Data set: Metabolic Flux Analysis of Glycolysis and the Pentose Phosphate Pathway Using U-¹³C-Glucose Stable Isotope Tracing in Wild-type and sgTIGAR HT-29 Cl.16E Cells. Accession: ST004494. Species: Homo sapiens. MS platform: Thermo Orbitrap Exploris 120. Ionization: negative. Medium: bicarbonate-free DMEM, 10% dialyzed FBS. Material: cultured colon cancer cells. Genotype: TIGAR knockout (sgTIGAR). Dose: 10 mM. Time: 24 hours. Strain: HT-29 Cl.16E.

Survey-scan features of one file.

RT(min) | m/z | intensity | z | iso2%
6.41 | 194.9058 | 1.9e6 | - | -
6.41 | 141.0170 | 1.6e6 | - | -
6.41 | 359.0780 | 3.2e5 | 1 | -
6.41 | 116.9286 | 8.6e5 | - | -
6.42 | 271.0572 | 6.1e5 | 1 | 7
6.42 | 118.0141 | 4.1e5 | - | -
6.42 | 410.0378 | 2.5e5 | - | -
6.42 | 409.0344 | 2.1e5 | - | -
6.43 | 194.9058 | 2.0e6 | - | -
6.43 | 402.0109 | 3.4e5 | - | -
6.43 | 407.0277 | 2.4e5 | - | -
6.43 | 116.9286 | 9.2e5 | - | -
6.43 | 616.1102 | 4.7e5 | - | -
6.43 | 615.1068 | 4.2e5 | - | -
6.43 | 617.1136 | 3.4e5 | 1 | 27
6.43 | 195.9058 | 3.2e5 | - | -
6.43 | 610.0900 | 2.9e5 | 1 | -
6.44 | 141.0170 | 1.7e6 | - | -
6.44 | 146.9660 | 7.1e5 | - | -
6.45 | 143.9915 | 2.3e5 | - | -
6.46 | 119.0171 | 5.3e5 | - | -
6.46 | 134.8947 | 4.1e5 | - | -
6.47 | 194.0298 | 1.5e6 | - | -
6.47 | 133.0143 | 5.4e5 | - | -
6.47 | 742.0684 | 4.0e5 | - | -
6.47 | 625.0370 | 4.1e5 | 1 | 7
6.47 | 774.0838 | 4.0e5 | 1 | 46
6.47 | 177.0225 | 2.9e5 | - | -
6.47 | 175.0158 | 2.0e5 | - | -
6.47 | 134.0361 | 2.0e5 | - | -
6.48 | 752.1018 | 1.7e6 | 1 | 40
6.48 | 747.0852 | 1.1e6 | 1 | 10
6.48 | 630.0538 | 5.8e5 | - | -
6.48 | 631.0571 | 3.8e5 | 1 | 26
6.48 | 769.0669 | 3.0e5 | 1 | 13
6.48 | 88.9880 | 2.2e5 | - | -
6.48 | 114.0189 | 2.0e6 | - | -
6.48 | 113.0155 | 1.4e6 | - | -
6.48 | 92.0345 | 3.2e5 | - | -
6.49 | 111.0088 | 1.0e6 | - | -
6.49 | 177.0225 | 5.1e5 | - | -
6.51 | 168.9894 | 5.9e5 | - | -
6.52 | 90.0188 | 1.3e6 | - | -
6.52 | 297.0002 | 1.2e6 | - | -
6.52 | 177.0226 | 8.4e5 | - | -
6.52 | 342.0572 | 6.9e5 | - | -
6.52 | 299.0138 | 5.9e5 | - | -
6.52 | 298.0104 | 3.6e5 | - | -
6.52 | 378.9911 | 3.5e5 | - | -
6.52 | 172.0093 | 2.8e5 | - | -
6.52 | 78.9590 | 1.5e6 | - | -
6.52 | 299.0069 | 1.5e6 | - | -
6.52 | 179.0293 | 1.3e6 | - | -
6.52 | 298.0037 | 6.0e5 | - | -
6.52 | 294.9934 | 5.8e5 | 1 | -
6.52 | 300.0171 | 5.2e5 | - | -
6.52 | 341.0538 | 4.3e5 | - | -
6.52 | 188.9681 | 3.3e5 | - | -
6.52 | 377.9876 | 3.1e5 | - | -
6.52 | 296.0038 | 3.0e5 | - | -
6.53 | 178.0259 | 1.5e6 | - | -
6.53 | 343.0606 | 6.6e5 | - | -
6.53 | 135.0121 | 4.4e5 | - | -
6.53 | 91.0505 | 3.6e5 | - | -
6.53 | 339.0471 | 3.2e5 | - | -
6.53 | 187.9649 | 2.0e5 | - | -
6.53 | 134.0361 | 6.9e5 | - | -
6.53 | 92.0345 | 3.7e5 | - | -
6.54 | 415.9307 | 1.4e6 | - | -
6.54 | 113.0267 | 7.8e5 | - | -
6.54 | 593.9576 | 4.4e5 | - | -
6.54 | 112.0234 | 3.3e5 | - | -
6.54 | 255.4734 | 1.3e6 | 1 | -
6.54 | 217.0030 | 1.1e6 | - | -
6.54 | 111.0200 | 9.0e5 | - | -
6.54 | 112.0517 | 6.5e5 | - | -
6.54 | 510.9636 | 5.2e5 | 2 | -
6.54 | 591.9506 | 3.3e5 | - | -
6.54 | 755.9470 | 2.2e5 | 2 | -
6.54 | 235.9737 | 2.1e5 | - | -
6.55 | 78.9591 | 2.0e6 | - | -
6.55 | 569.9686 | 2.0e6 | - | -
6.55 | 509.9599 | 9.4e5 | - | -
6.55 | 504.9431 | 4.2e5 | - | -
6.55 | 499.9659 | 4.0e5 | - | -
6.55 | 134.0473 | 3.6e5 | - | -
6.55 | 512.4534 | 2.9e5 | - | -
6.55 | 410.0184 | 1.9e6 | - | -
6.55 | 255.9751 | 1.8e6 | 2 | -
6.55 | 512.9701 | 1.6e6 | 1 | -
6.55 | 408.0117 | 1.3e6 | - | -
6.55 | 570.9717 | 1.3e6 | - | -
6.55 | 114.0301 | 1.1e6 | - | -
6.55 | 254.4701 | 1.0e6 | - | -
6.55 | 409.0151 | 8.3e5 | - | -
6.55 | 501.4711 | 6.7e5 | 2 | -
6.55 | 402.9949 | 5.8e5 | 1 | -
6.55 | 486.9748 | 5.7e5 | - | -
6.55 | 512.9575 | 5.1e5 | 1 | -
6.55 | 534.9392 | 4.1e5 | - | -
6.55 | 202.0263 | 3.9e5 | - | -
6.55 | 533.9362 | 3.6e5 | - | -
6.55 | 531.9418 | 3.2e5 | - | -
6.55 | 251.9617 | 3.0e5 | 2 | -
6.55 | 256.9738 | 2.8e5 | - | -
6.55 | 767.9417 | 2.6e5 | 2 | -
6.55 | 497.9592 | 2.5e5 | - | -
6.55 | 255.4690 | 2.2e5 | - | -
6.56 | 564.9518 | 8.5e5 | - | -
6.56 | 500.4677 | 8.1e5 | 2 | -
6.56 | 594.9606 | 6.6e5 | 1 | -
6.56 | 254.9717 | 6.2e5 | - | -
6.56 | 73.0295 | 5.7e5 | - | -
6.56 | 512.4623 | 3.5e5 | - | -
6.56 | 509.9476 | 2.6e5 | - | -
6.56 | 499.4643 | 2.4e5 | - | -
6.56 | 523.4535 | 2.2e5 | 2 | -
6.56 | 550.9549 | 2.1e5 | - | -
6.56 | 511.9667 | 1.2e6 | - | -
6.56 | 534.9521 | 4.4e5 | - | -
6.56 | 392.9034 | 2.1e5 | - | -
6.56 | 511.9543 | 3.7e5 | - | -
6.56 | 616.9422 | 2.2e5 | - | -
6.57 | 117.0194 | 1.0e6 | - | -
6.57 | 136.0243 | 5.8e5 | - | -
6.57 | 532.9448 | 2.0e5 | - | -
6.57 | 533.9487 | 3.8e5 | - | -
6.58 | 112.0122 | 1.8e6 | - | -
6.60 | 78.9591 | 1.3e6 | - | -
6.60 | 175.0248 | 7.2e5 | - | -
6.60 | 660.1254 | 2.9e5 | - | -
6.61 | 89.0429 | 6.4e5 | - | -
6.61 | 177.0226 | 1.0e6 | - | -
6.61 | 157.0142 | 6.0e5 | - | -
6.61 | 563.5557 | 4.7e5 | - | -
6.61 | 143.0461 | 4.5e5 | - | -
6.61 | 564.5589 | 3.3e5 | 2 | -
6.61 | 134.0087 | 2.8e5 | - | -
6.61 | 561.5492 | 2.1e5 | - | -
6.61 | 179.0293 | 1.4e6 | - | -
6.61 | 78.9590 | 1.1e6 | - | -
6.61 | 133.0328 | 7.4e5 | - | -
6.61 | 176.0192 | 3.6e5 | - | -
6.61 | 131.0261 | 2.6e5 | - | -
6.61 | 872.6424 | 2.1e5 | 2 | -
6.61 | 345.0720 | 2.0e5 | - | -
6.62 | 173.0091 | 6.0e5 | - | -
6.62 | 88.0121 | 5.3e5 | - | -
6.62 | 562.0509 | 3.4e5 | 2 | -
6.62 | 563.0543 | 3.4e5 | - | -
6.62 | 565.5621 | 3.3e5 | 2 | -
6.62 | 299.5751 | 2.5e5 | - | -
6.62 | 258.0917 | 2.4e5 | - | -
6.62 | 871.1377 | 2.4e5 | 1 | 86
6.62 | 560.5455 | 2.1e5 | - | -
6.62 | 307.0704 | 1.2e6 | - | -
6.62 | 640.1507 | 1.0e6 | 1 | -
6.62 | 203.0866 | 1.0e6 | - | -
6.62 | 133.0143 | 4.6e5 | - | -
6.62 | 564.0577 | 4.1e5 | - | -
6.62 | 341.0588 | 3.2e5 | - | -
6.62 | 120.0316 | 2.6e5 | - | -
6.62 | 133.0053 | 2.3e5 | - | -
6.62 | 339.0521 | 2.1e5 | - | -
6.62 | 319.5714 | 2.0e5 | - | -
6.63 | 202.0788 | 2.0e6 | - | -
6.63 | 274.0956 | 2.0e6 | - | -
6.63 | 178.0260 | 1.7e6 | - | -
6.63 | 277.1056 | 1.4e6 | 1 | -
6.63 | 276.1023 | 1.3e6 | - | -
6.63 | 308.0738 | 1.1e6 | - | -
6.63 | 342.0622 | 8.5e5 | - | -
6.63 | 343.0655 | 8.2e5 | 1 | -
6.63 | 254.0782 | 7.1e5 | 1 | -
6.63 | 310.0902 | 6.6e5 | - | -
6.63 | 256.0850 | 4.5e5 | - | -
6.63 | 132.0294 | 4.4e5 | - | -
6.63 | 310.5816 | 4.0e5 | - | -
6.63 | 298.5719 | 2.9e5 | - | -
6.63 | 132.0488 | 2.8e5 | - | -
6.63 | 300.0768 | 2.4e5 | 2 | -
6.63 | 74.0248 | 2.2e5 | - | -
6.63 | 259.0950 | 2.2e5 | - | -
6.63 | 306.0673 | 1.4e6 | - | -
6.63 | 306.0767 | 1.4e6 | - | -
6.63 | 309.0773 | 1.2e6 | 2 | -
6.63 | 175.0159 | 8.4e5 | - | -
6.63 | 275.0989 | 8.1e5 | - | -
6.63 | 143.0462 | 7.2e5 | - | -
6.63 | 311.0839 | 4.7e5 | 2 | -
6.63 | 279.1124 | 4.1e5 | - | -
6.63 | 87.0362 | 2.4e5 | - | -
6.63 | 317.0631 | 2.3e5 | - | -
6.64 | 310.5871 | 1.9e6 | 2 | -
6.64 | 338.0487 | 1.7e6 | - | -
6.64 | 340.0553 | 9.3e5 | - | -
6.64 | 311.0935 | 7.4e5 | - | -
6.64 | 201.0710 | 6.6e5 | - | -
6.64 | 297.0668 | 3.9e5 | 2 | -
6.64 | 312.0968 | 3.1e5 | - | -
6.64 | 133.0521 | 2.8e5 | - | -
6.64 | 624.1751 | 2.5e5 | - | -
6.64 | 145.0529 | 2.5e5 | - | -
6.64 | 129.0194 | 2.4e5 | - | -
6.64 | 318.5681 | 2.3e5 | - | -
6.64 | 312.0918 | 2.2e5 | - | -
6.64 | 192.0231 | 1.3e6 | - | -
6.64 | 134.0361 | 8.5e5 | - | -
6.64 | 136.0243 | 8.5e5 | - | -
6.64 | 634.1298 | 3.7e5 | - | -
6.64 | 296.0635 | 3.5e5 | - | -
6.64 | 203.0822 | 3.5e5 | - | -
6.64 | 313.1000 | 3.0e5 | - | -
6.64 | 298.0702 | 2.9e5 | - | -
6.64 | 95.0251 | 2.6e5 | - | -
6.64 | 209.1547 | 2.1e5 | - | -
6.65 | 128.0353 | 6.5e5 | - | -
6.65 | 87.0087 | 6.3e5 | - | -
6.65 | 88.0395 | 5.0e5 | - | -
6.65 | 130.0227 | 2.5e5 | - | -
6.65 | 299.0735 | 2.4e5 | - | -
6.65 | 641.0905 | 2.2e5 | - | -
6.65 | 280.0342 | 2.0e5 | - | -
6.65 | 638.1436 | 1.4e6 | - | -
6.65 | 281.0375 | 1.2e6 | - | -
6.65 | 635.1338 | 1.3e6 | 1 | -
6.65 | 639.1475 | 1.0e6 | - | -
6.65 | 89.0154 | 7.8e5 | - | -
6.65 | 175.0166 | 7.0e5 | - | -
6.65 | 642.1577 | 6.1e5 | - | -
6.65 | 643.1609 | 5.0e5 | - | -
6.65 | 86.0328 | 3.1e5 | - | -
6.65 | 318.0664 | 2.9e5 | - | -
6.65 | 651.1075 | 2.1e5 | - | -
6.66 | 633.1267 | 1.2e6 | - | -
6.66 | 136.0245 | 7.9e5 | - | -
6.66 | 279.0219 | 2.6e5 | - | -
6.66 | 178.0259 | 1.4e6 | - | -
6.66 | 96.9696 | 4.8e5 | - | -
6.67 | 637.1404 | 1.3e6 | - | -
6.67 | 201.0255 | 8.5e5 | - | -
6.67 | 667.0644 | 4.0e5 | - | -
6.67 | 673.0856 | 3.0e5 | - | -
6.67 | 85.0295 | 2.7e5 | - | -
6.67 | 644.1643 | 2.6e5 | - | -
6.67 | 672.0819 | 4.0e5 | - | -
6.67 | 671.0793 | 3.7e5 | - | -
6.68 | 657.1154 | 3.9e5 | 1 | 103
6.68 | 655.1080 | 3.9e5 | - | -
6.68 | 662.1326 | 3.2e5 | 1 | 55
6.68 | 674.0895 | 3.1e5 | 1 | 51
6.68 | 669.0728 | 3.1e5 | 1 | -
6.68 | 335.0354 | 2.3e5 | - | -
6.68 | 179.0293 | 6.9e5 | - | -
6.68 | 175.0159 | 6.3e5 | - | -
6.68 | 661.1291 | 2.9e5 | - | -
6.69 | 449.0406 | 5.8e5 | - | -
6.69 | 660.1256 | 3.9e5 | - | -
6.69 | 679.0970 | 2.2e5 | 1 | 89
6.70 | 448.0372 | 8.2e5 | - | -
6.70 | 194.9058 | 7.5e5 | - | -
6.70 | 450.0440 | 3.0e5 | - | -
6.70 | 134.8947 | 2.9e5 | - | -
6.70 | 137.0277 | 9.6e5 | - | -
6.70 | 201.0255 | 8.6e5 | - | -
6.70 | 447.0339 | 8.1e5 | - | -
6.70 | 442.0171 | 5.2e5 | - | -
6.70 | 189.0404 | 3.5e5 | - | -
6.71 | 78.9591 | 9.2e5 | - | -
6.71 | 136.0243 | 8.0e5 | - | -
6.71 | 135.0210 | 3.7e5 | - | -
6.71 | 141.0170 | 1.6e6 | - | -
6.72 | 189.0405 | 5.3e5 | - | -
6.73 | 116.9286 | 7.6e5 | - | -
6.73 | 194.9059 | 2.1e6 | - | -
6.74 | 146.9660 | 6.4e5 | - | -
6.74 | 272.8832 | 3.2e5 | - | -
6.75 | 194.9059 | 1.9e6 | - | -
6.75 | 116.9286 | 7.9e5 | - | -
6.76 | 134.8947 | 4.1e5 | - | -
6.77 | 194.0298 | 1.7e6 | - | -
6.78 | 112.0122 | 1.3e6 | - | -
6.78 | 90.0188 | 4.5e5 | - | -
6.78 | 92.0345 | 4.0e5 | - | -
6.78 | 134.0361 | 2.5e5 | - | -
6.78 | 114.0189 | 1.9e6 | - | -
6.79 | 111.0088 | 1.6e6 | - | -
6.79 | 113.0155 | 1.6e6 | - | -
6.79 | 295.9845 | 1.5e6 | - | -
6.79 | 112.0122 | 1.3e6 | - | -
6.79 | 612.0459 | 1.1e6 | 1 | -
6.79 | 78.9590 | 6.2e5 | - | -
6.79 | 317.9664 | 4.5e5 | - | -
6.79 | 299.0069 | 4.3e5 | - | -
6.79 | 607.0293 | 3.7e5 | - | -
6.79 | 89.0154 | 3.0e5 | - | -
6.79 | 402.9949 | 2.9e5 | - | -
6.79 | 584.0438 | 2.6e5 | - | -
6.79 | 88.0396 | 2.3e5 | - | -
6.79 | 614.0526 | 1.4e6 | - | -
6.79 | 411.0218 | 1.3e6 | 1 | 4
6.79 | 637.0380 | 1.0e6 | - | -
6.79 | 636.0346 | 1.0e6 | - | -
6.79 | 589.0607 | 9.0e5 | - | -
6.79 | 408.0117 | 8.1e5 | - | -
6.79 | 134.8947 | 4.7e5 | - | -
6.79 | 175.0159 | 4.6e5 | - | -
6.79 | 409.0151 | 4.3e5 | - | -
6.79 | 118.0412 | 4.0e5 | - | -
6.79 | 89.0429 | 4.0e5 | - | -
6.79 | 294.9934 | 3.5e5 | 1 | -
6.79 | 133.0328 | 2.7e5 | - | -
6.79 | 625.5451 | 2.4e5 | 2 | -
6.79 | 656.0098 | 2.3e5 | - | -
6.79 | 629.0104 | 2.1e5 | - | -
6.79 | 653.0129 | 2.1e5 | - | -
6.79 | 298.0038 | 2.1e5 | - | -
6.80 | 615.0560 | 1.6e6 | 1 | -
6.80 | 410.0184 | 9.6e5 | - | -
6.80 | 300.0103 | 8.3e5 | - | -
6.80 | 201.0255 | 7.7e5 | - | -
6.80 | 301.0137 | 6.9e5 | - | -
6.80 | 634.0278 | 6.7e5 | - | -
6.80 | 168.9894 | 5.4e5 | - | -
6.80 | 635.0314 | 4.6e5 | 2 | -
6.80 | 659.0198 | 3.2e5 | - | -
6.80 | 176.0192 | 2.7e5 | - | -
6.80 | 624.5420 | 2.5e5 | - | -
6.80 | 88.0121 | 2.2e5 | - | -
6.80 | 202.0788 | 6.5e5 | 1 | -
6.80 | 297.0002 | 4.6e5 | - | -
6.80 | 92.0345 | 3.2e5 | - | -
6.80 | 658.0165 | 3.1e5 | - | -
6.80 | 203.0866 | 3.1e5 | - | -
6.80 | 173.0092 | 2.9e5 | - | -
6.80 | 299.0139 | 2.3e5 | - | -
6.80 | 88.9880 | 2.2e5 | - | -
6.81 | 112.0122 | 1.2e6 | - | -
6.81 | 87.0087 | 2.4e5 | - | -
6.81 | 178.0259 | 9.2e5 | - | -
6.81 | 116.9286 | 7.2e5 | - | -
6.81 | 177.0226 | 5.2e5 | - | -
6.82 | 179.0293 | 8.0e5 | - | -
6.82 | 112.0123 | 8.6e5 | - | -
6.83 | 92.0345 | 3.2e5 | - | -
6.84 | 116.9286 | 9.1e5 | - | -
6.84 | 481.0038 | 3.2e5 | - | -
6.84 | 135.0210 | 3.1e5 | - | -
6.84 | 143.9914 | 2.6e5 | - | -
6.84 | 194.9058 | 2.0e6 | - | -
6.84 | 272.8832 | 3.0e5 | - | -
6.85 | 141.0170 | 1.8e6 | - | -
6.85 | 195.9058 | 3.3e5 | 1 | -
6.85 | 146.9660 | 1.1e6 | - | -
6.86 | 500.9664 | 2.5e5 | - | -
6.87 | 116.9286 | 8.3e5 | - | -
6.87 | 194.9059 | 1.7e6 | - | -
6.87 | 477.9938 | 5.4e5 | - | -
6.87 | 500.9791 | 2.7e5 | 1 | 41
6.88 | 478.9971 | 7.4e5 | 1 | -
6.90 | 141.0170 | 2.0e6 | - | -
6.93 | 141.0170 | 2.1e6 | - | -
6.94 | 116.9286 | 7.9e5 | - | -
6.94 | 223.0200 | 2.3e5 | - | -
6.98 | 194.9058 | 1.3e6 | - | -
6.98 | 116.9725 | 2.1e5 | - | -
6.98 | 143.9915 | 6.1e5 | 1 | -
6.98 | 305.0231 | 3.2e5 | - | -
6.98 | 387.0262 | 2.3e5 | - | -
7.06 | 168.9894 | 4.6e5 | - | -
7.07 | 92.0345 | 2.5e5 | - | -
7.08 | 131.0826 | 1.5e6 | - | -
7.08 | 143.9915 | 4.6e5 | - | -
7.08 | 154.9474 | 3.8e5 | - | -
7.08 | 92.0345 | 2.6e5 | - | -
7.09 | 258.0820 | 1.0e6 | 1 | -
7.10 | 369.1980 | 6.0e5 | 1 | -
7.10 | 337.1106 | 2.4e5 | 1 | -
7.10 | 137.0277 | 3.3e5 | - | -
7.10 | 231.0630 | 2.8e5 | - | -
7.10 | 501.1168 | 2.3e5 | - | -
7.11 | 255.1075 | 1.4e6 | 1 | -
7.11 | 143.9915 | 4.5e5 | - | -
7.13 | 419.1137 | 2.9e5 | - | -
7.17 | 112.0517 | 4.6e5 | - | -
7.18 | 154.9474 | 3.3e5 | - | -
7.21 | 154.9474 | 3.1e5 | - | -
7.22 | 172.9579 | 2.2e5 | - | -
7.25 | 143.9915 | 6.3e5 | 1 | -
7.26 | 116.9725 | 2.3e5 | - | -
7.27 | 172.9579 | 2.0e5 | - | -
7.29 | 92.0345 | 2.3e5 | - | -
7.30 | 143.9915 | 6.5e5 | - | -
7.31 | 141.0170 | 2.1e6 | - | -
7.35 | 168.9894 | 4.8e5 | - | -
7.39 | 410.9874 | 3.1e5 | - | -
7.42 | 194.9058 | 1.1e6 | - | -
7.44 | 116.9286 | 7.1e5 | - | -
7.44 | 143.9915 | 5.1e5 | - | -
7.45 | 194.9058 | 1.1e6 | - | -
